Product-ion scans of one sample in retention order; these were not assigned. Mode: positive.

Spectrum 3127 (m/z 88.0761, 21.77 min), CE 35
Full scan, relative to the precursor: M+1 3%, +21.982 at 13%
strong (>30%): 88.0762
medium (5-30%): 70.0658

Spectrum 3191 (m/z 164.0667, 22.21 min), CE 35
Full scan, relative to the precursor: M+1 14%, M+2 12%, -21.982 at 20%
strong (>30%): 55.0087 100.0251 137.8815 148.8796

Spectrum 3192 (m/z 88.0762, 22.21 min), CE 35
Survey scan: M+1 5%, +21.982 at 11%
strong (>30%): 88.0763
medium (5-30%): 70.0659

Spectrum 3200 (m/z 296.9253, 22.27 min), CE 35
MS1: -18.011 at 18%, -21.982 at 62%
strong (>30%): 278.9160
medium (5-30%): 139.1743 268.2729 296.9283

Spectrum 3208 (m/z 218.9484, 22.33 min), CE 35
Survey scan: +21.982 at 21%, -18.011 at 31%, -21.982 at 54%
strong (>30%): 218.9488
medium (5-30%): 203.1437 207.1695

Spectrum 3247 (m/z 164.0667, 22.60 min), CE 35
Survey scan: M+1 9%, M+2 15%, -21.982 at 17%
strong (>30%): 100.0254 103.9614 152.0629 152.1856

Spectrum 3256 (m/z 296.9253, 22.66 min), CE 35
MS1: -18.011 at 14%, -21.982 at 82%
strong (>30%): 278.9160
medium (5-30%): 78.0952 129.9486 296.9263

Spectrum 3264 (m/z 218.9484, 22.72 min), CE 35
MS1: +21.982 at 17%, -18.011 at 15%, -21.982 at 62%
strong (>30%): 203.1451 218.9480
medium (5-30%): 98.1152 121.0355

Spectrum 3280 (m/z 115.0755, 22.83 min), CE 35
strong (>30%): 70.0660 74.9384 88.0768 90.0636 92.9488

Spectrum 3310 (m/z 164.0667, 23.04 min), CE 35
strong (>30%): 107.0495
medium (5-30%): 115.9643
weak (<5%): 99.1019 108.9254 110.0608 120.0816 121.0652 124.0874 138.0915

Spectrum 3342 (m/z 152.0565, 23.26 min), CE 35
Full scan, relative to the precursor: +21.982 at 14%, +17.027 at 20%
strong (>30%): 55.3635 55.5267 69.1102 79.1186 103.9545 107.2273 126.0919

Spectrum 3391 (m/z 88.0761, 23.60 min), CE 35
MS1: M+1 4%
strong (>30%): 88.0762
medium (5-30%): 70.0658

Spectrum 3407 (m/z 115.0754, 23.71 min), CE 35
strong (>30%): 58.6231 59.8361 60.1092 70.0659 84.4180 88.0762 90.7571 91.4921 96.5096

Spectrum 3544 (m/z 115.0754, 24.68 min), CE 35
strong (>30%): 54.5255 66.8905 70.0661 92.8062 93.6037

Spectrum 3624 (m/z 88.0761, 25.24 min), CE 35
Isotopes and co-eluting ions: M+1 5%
strong (>30%): 88.0762
medium (5-30%): 70.0658
weak (<5%): 71.1003

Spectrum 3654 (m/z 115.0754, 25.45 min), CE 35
strong (>30%): 59.0857 70.0658 73.1031 74.9288 88.0764 96.9829

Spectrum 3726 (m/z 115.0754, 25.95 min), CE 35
strong (>30%): 50.8496 59.4150 63.2813 68.3411 70.0661 71.0297 76.7737 89.1352 91.3926

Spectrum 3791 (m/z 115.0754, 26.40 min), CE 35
strong (>30%): 70.0660 80.8758 88.0762 92.9485

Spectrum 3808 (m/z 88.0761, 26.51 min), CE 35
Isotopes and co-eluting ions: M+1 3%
strong (>30%): 88.0762
medium (5-30%): 70.0659
weak (<5%): 75.0289

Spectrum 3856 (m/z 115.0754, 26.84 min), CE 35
strong (>30%): 53.8231 55.6735 57.8567 70.0659 73.0846 74.9284 96.7150

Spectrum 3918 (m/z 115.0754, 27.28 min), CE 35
strong (>30%): 62.9040 62.9337 63.9068 70.0659 73.0860 74.9284 83.9346 88.0765 92.9492 102.0426

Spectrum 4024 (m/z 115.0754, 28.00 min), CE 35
strong (>30%): 50.0778 57.9711 70.0660 74.9284 88.0762 110.9595

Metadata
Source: Homo sapiens
Instrument: Thermo Q Exactive Orbitrap
Treatment: IL-2 and IL-15 stimulation
Material: primary NK cells from blood
Time: day 3
Study: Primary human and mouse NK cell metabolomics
